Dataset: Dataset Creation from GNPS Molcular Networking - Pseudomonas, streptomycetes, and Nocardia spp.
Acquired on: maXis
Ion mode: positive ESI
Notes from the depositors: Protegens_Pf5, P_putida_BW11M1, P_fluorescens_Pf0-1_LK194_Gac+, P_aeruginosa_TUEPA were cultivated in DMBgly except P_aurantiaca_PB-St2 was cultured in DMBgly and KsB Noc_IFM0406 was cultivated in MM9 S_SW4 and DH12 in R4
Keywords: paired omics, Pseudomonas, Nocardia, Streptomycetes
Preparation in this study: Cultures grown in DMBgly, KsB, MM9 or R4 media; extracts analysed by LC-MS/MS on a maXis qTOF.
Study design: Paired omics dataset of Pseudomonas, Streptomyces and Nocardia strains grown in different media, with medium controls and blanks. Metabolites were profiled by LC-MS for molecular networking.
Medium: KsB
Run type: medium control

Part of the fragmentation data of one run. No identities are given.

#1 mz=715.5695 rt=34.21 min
715.571 | 100% / 713.520 | 1% / 310.311 | 1% / 712.522 | 1% / 327.233 | 1% / 115.112 | 1%

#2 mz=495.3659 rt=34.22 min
495.366 | 100%

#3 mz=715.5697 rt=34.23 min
715.571 | 100% / 713.523 | 1% / 310.311 | 1% / 327.232 | 1%

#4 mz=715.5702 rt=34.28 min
715.571 | 100% / 713.521 | 1% / 712.521 | 1%

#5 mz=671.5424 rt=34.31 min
671.544 | 100% / 475.340 | 3% / 237.147 | 2% / 453.359 | 1% / 439.379 | 1% / 101.071 | 1% / 669.489 | 1% / 317.211 | 1%

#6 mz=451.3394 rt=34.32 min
451.340 | 100% / 410.438 | 4% / 413.266 | 3% / 301.142 | 2% / 411.439 | 1% / 414.270 | 1% / 394.347 | 1% / 228.234 | 1%

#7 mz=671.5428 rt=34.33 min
671.544 | 100% / 338.343 | 2% / 475.340 | 2% / 237.146 | 2% / 453.359 | 1% / 439.378 | 1% / 339.347 | 1% / 669.494 | 1%

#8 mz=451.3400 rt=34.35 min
451.340 | 100% / 410.437 | 4% / 413.267 | 4% / 301.141 | 2% / 414.269 | 1% / 394.347 | 1% / 411.441 | 1% / 449.382 | 1% / 71.086 | 1%

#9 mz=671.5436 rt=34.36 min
671.544 | 100% / 338.343 | 33% / 339.346 | 6% / 256.264 | 3% / 475.340 | 2%

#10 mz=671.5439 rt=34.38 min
338.342 | 100% / 671.544 | 92% / 339.346 | 17% / 256.264 | 9%

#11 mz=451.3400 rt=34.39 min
451.340 | 100% / 413.266 | 5% / 410.436 | 4% / 301.142 | 3% / 228.232 | 1% / 394.348 | 1% / 312.084 | 1% / 411.443 | 1% / 189.015 | 1% / 338.342 | 1% / 449.385 | 1% / 414.270 | 1%

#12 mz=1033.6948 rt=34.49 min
1033.696 | 100% / 709.466 | 5% / 710.469 | 2% / 347.221 | 1% / 289.216 | 1% / 711.473 | 1% / 133.085 | 1%

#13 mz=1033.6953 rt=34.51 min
1033.696 | 100% / 709.468 | 5% / 710.471 | 2% / 347.221 | 1% / 711.473 | 1% / 289.216 | 1% / 652.467 | 1%

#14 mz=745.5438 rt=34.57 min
338.342 | 100% / 745.545 | 92% / 413.267 | 35% / 339.345 | 21% / 410.438 | 15% / 413.382 | 12% / 411.366 | 7% / 256.265 | 6% / 414.269 | 5% / 411.441 | 5% / 409.351 | 4%

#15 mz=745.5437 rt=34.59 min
338.343 | 100% / 745.544 | 99% / 413.266 | 27% / 339.346 | 22% / 410.437 | 14% / 413.383 | 6% / 256.265 | 5% / 414.271 | 5% / 411.368 | 5%

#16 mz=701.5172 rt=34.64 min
701.518 | 100% / 364.358 | 43% / 338.342 | 42% / 339.345 | 13% / 365.360 | 10% / 699.575 | 5%

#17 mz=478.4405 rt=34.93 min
478.441 | 100% / 441.298 | 5% / 307.231 | 2% / 286.164 | 2% / 476.425 | 2% / 392.332 | 2% / 366.130 | 1% / 350.283 | 1% / 406.348 | 1% / 442.303 | 1% / 263.204 | 1% / 308.233 | 1% / 393.338 | 1% / 289.220 | 1% / 199.181 | 1% / 352.302 | 1% / 77.006 | 1% / 264.206 | 1% / 270.185 | 1% / 315.157 | 1%

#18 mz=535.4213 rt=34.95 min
229.199 | 100% / 230.202 | 17% / 369.135 | 6% / 71.086 | 5% / 231.195 | 5% / 85.101 | 4%

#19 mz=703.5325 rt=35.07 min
703.534 | 100% / 701.517 | 5% / 298.311 | 1% / 101.072 | 1% / 701.466 | 1% / 701.577 | 1% / 338.343 | 1%

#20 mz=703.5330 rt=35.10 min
703.534 | 100% / 701.519 | 5% / 298.311 | 1% / 701.459 | 1% / 101.070 | 1% / 700.578 | 1% / 395.399 | 1%

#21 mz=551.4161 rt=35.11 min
389.216 | 100% / 307.231 | 27% / 388.208 | 15% / 289.221 | 12% / 551.418 | 10% / 339.234 | 9% / 308.234 | 6%

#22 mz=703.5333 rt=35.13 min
703.534 | 100% / 701.520 | 3% / 701.463 | 1% / 298.311 | 1% / 700.577 | 1%

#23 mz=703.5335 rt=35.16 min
703.534 | 100% / 701.516 | 3% / 701.460 | 1% / 557.405 | 1% / 701.481 | 1% / 701.576 | 1%

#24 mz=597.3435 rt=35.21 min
597.344 | 100% / 429.156 | 96% / 431.154 | 49% / 430.159 | 19% / 379.173 | 15% / 432.157 | 10% / 381.171 | 7% / 428.149 | 5% / 551.417 | 5% / 229.198 | 5% / 595.526 | 4% / 380.176 | 4%

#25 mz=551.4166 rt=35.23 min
389.216 | 100% / 307.231 | 39% / 289.220 | 16% / 388.209 | 15% / 551.417 | 13% / 339.233 | 8% / 308.234 | 8% / 217.162 | 4%

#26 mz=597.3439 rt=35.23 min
429.156 | 100% / 597.344 | 96% / 431.154 | 51% / 430.158 | 21% / 379.173 | 15% / 432.156 | 11% / 381.172 | 8% / 307.232 | 5% / 428.147 | 5% / 229.199 | 4%

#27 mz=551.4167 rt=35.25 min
389.216 | 100% / 307.231 | 41% / 289.220 | 16% / 388.208 | 15% / 551.417 | 14% / 339.233 | 9% / 308.234 | 8% / 217.163 | 4% / 245.195 | 4%

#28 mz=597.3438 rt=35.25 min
597.344 | 100% / 429.156 | 89% / 431.154 | 48% / 430.159 | 19% / 379.174 | 17% / 432.157 | 10% / 381.172 | 7% / 551.418 | 5% / 229.199 | 5% / 428.149 | 4% / 307.231 | 4% / 519.476 | 4%

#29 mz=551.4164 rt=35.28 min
389.216 | 100% / 307.231 | 40% / 289.220 | 18% / 388.208 | 15% / 551.417 | 15% / 339.234 | 8% / 308.234 | 8% / 245.194 | 5% / 217.162 | 5%

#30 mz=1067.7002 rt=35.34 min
1033.695 | 100% / 1049.691 | 93% / 229.199 | 89% / 1050.695 | 64% / 1034.699 | 59% / 767.505 | 26% / 1035.704 | 25% / 1051.696 | 22% / 1067.692 | 19% / 557.403 | 18% / 1065.677 | 18% / 725.460 | 17% / 866.588 | 14% / 369.202 | 14% / 768.515 | 12% / 230.201 | 11% / 1036.705 | 9% / 1052.698 | 9% / 893.572 | 8% / 558.407 | 8% / 865.583 | 7% / 403.242 | 7%

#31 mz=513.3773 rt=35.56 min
513.378 | 100% / 345.190 | 91% / 346.193 | 19% / 344.182 | 17% / 392.332 | 16% / 511.397 | 14% / 347.186 | 8% / 393.335 | 8%

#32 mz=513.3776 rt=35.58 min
513.378 | 100% / 345.190 | 84% / 344.182 | 18% / 346.193 | 18% / 511.397 | 12% / 392.332 | 12% / 347.186 | 8% / 393.335 | 7%

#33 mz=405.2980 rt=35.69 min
291.194 | 100% / 405.298 | 83% / 305.210 | 24% / 251.162 | 24% / 265.177 | 19% / 101.072 | 17% / 292.198 | 12% / 228.232 | 7% / 252.165 | 6% / 389.268 | 5% / 336.230 | 4% / 266.183 | 4%

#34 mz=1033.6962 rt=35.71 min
1033.696 | 100% / 709.468 | 6% / 710.470 | 3% / 1031.679 | 2% / 557.404 | 1% / 711.473 | 1% / 347.219 | 1% / 513.376 | 1% / 307.228 | 1% / 99.080 | 1% / 289.218 | 1% / 558.408 | 1% / 117.091 | 1% / 115.075 | 1% / 303.234 | 1%

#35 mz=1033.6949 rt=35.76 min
1033.697 | 100% / 709.466 | 5% / 710.468 | 2% / 711.471 | 1% / 1031.680 | 1%

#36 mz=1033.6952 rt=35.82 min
1033.696 | 100% / 709.466 | 5% / 710.470 | 2% / 347.221 | 1%

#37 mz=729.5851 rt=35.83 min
729.586 | 100% / 324.327 | 5% / 727.530 | 3% / 727.483 | 2% / 726.532 | 1% / 470.289 | 1% / 471.291 | 1% / 101.072 | 1% / 728.013 | 1%

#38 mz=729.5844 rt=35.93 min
729.586 | 100% / 324.327 | 11% / 727.535 | 2% / 325.331 | 2% / 470.289 | 1% / 727.481 | 1% / 726.528 | 1% / 471.292 | 1% / 71.085 | 1%

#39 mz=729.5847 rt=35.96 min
729.587 | 100% / 324.327 | 6% / 727.534 | 2% / 727.485 | 2% / 325.332 | 1% / 726.529 | 1% / 89.060 | 1% / 470.290 | 1% / 471.291 | 1%

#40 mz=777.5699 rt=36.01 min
777.571 | 100% / 394.348 | 7% / 350.343 | 6% / 774.614 | 3% / 199.966 | 3% / 775.617 | 3% / 773.609 | 2% / 775.553 | 2% / 395.351 | 2% / 385.350 | 1% / 478.442 | 1% / 309.279 | 1% / 775.534 | 1% / 351.346 | 1% / 324.327 | 1% / 387.367 | 1% / 427.397 | 1% / 610.382 | 1% / 263.202 | 1% / 117.092 | 1% / 101.072 | 1% / 368.155 | 1%

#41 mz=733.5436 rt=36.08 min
733.545 | 100% / 730.590 | 5% / 731.592 | 3% / 729.586 | 1%

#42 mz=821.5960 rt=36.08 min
821.597 | 100% / 394.348 | 2% / 478.442 | 2% / 350.342 | 1% / 818.645 | 1% / 395.351 | 1% / 819.647 | 1% / 427.397 | 1%

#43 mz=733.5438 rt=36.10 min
733.545 | 100% / 730.590 | 4% / 731.593 | 2% / 729.586 | 1%

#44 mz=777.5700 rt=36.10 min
777.571 | 100% / 394.348 | 1% / 774.615 | 1% / 775.619 | 1%

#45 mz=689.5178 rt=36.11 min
689.519 | 100% / 689.820 | 2%

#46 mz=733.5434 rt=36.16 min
733.545 | 100% / 730.590 | 3% / 731.593 | 2% / 729.586 | 1%

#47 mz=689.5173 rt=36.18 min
689.519 | 100% / 689.821 | 2%

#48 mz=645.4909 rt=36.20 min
645.492 | 100% / 645.785 | 2%

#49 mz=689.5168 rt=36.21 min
689.519 | 100% / 689.821 | 2%

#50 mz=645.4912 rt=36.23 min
645.492 | 100% / 645.785 | 3%

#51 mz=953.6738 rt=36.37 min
953.676 | 100% / 821.598 | 2% / 951.698 | 2% / 951.635 | 1% / 822.599 | 1% / 478.442 | 1%

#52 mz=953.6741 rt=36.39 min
953.676 | 100% / 821.597 | 2% / 951.697 | 1% / 951.643 | 1% / 951.617 | 1% / 478.442 | 1% / 822.597 | 1%

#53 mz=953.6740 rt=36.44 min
953.676 | 100% / 951.697 | 2% / 951.621 | 1% / 821.596 | 1% / 89.060 | 1% / 117.091 | 1% / 822.598 | 1%

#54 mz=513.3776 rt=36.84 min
513.378 | 100% / 345.189 | 95% / 344.183 | 16% / 346.193 | 16% / 347.188 | 9% / 392.332 | 5%

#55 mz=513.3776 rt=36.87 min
513.378 | 100% / 345.190 | 86% / 346.193 | 19% / 344.182 | 17% / 347.186 | 9% / 392.332 | 5%

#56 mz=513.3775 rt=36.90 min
513.378 | 100% / 345.190 | 83% / 346.193 | 18% / 344.182 | 14% / 347.186 | 8% / 392.331 | 4%

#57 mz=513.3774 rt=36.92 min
513.378 | 100% / 345.190 | 79% / 344.182 | 15% / 346.192 | 14% / 347.187 | 7% / 392.331 | 4%

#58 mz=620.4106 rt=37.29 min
312.327 | 100% / 313.330 | 20% / 620.412 | 16% / 229.199 | 12% / 618.516 | 4%

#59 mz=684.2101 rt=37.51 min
312.055 | 100% / 255.992 | 49% / 259.023 | 18% / 313.057 | 15% / 315.085 | 13% / 314.051 | 13% / 202.960 | 12% / 615.499 | 8% / 257.989 | 7% / 256.994 | 5% / 167.994 | 5% / 616.500 | 5% / 309.279 | 4%

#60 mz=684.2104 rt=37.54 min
312.055 | 100% / 255.993 | 51% / 259.023 | 19% / 313.058 | 19% / 314.051 | 14% / 202.960 | 14% / 315.085 | 13% / 615.498 | 8% / 257.989 | 7% / 167.994 | 7% / 256.995 | 7% / 616.500 | 5% / 309.279 | 4%

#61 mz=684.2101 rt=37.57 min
312.055 | 100% / 255.992 | 51% / 259.023 | 22% / 313.058 | 20% / 314.051 | 14% / 202.960 | 14% / 315.085 | 11% / 615.496 | 8% / 257.988 | 7% / 256.995 | 7% / 167.994 | 6%

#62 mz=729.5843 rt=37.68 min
729.586 | 100% / 686.440 | 3% / 727.607 | 2% / 685.438 | 2% / 687.441 | 1%

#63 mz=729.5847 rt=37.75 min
729.586 | 100% / 686.440 | 3% / 685.437 | 3% / 366.374 | 2% / 727.608 | 1% / 687.444 | 1% / 367.377 | 1% / 727.487 | 1%
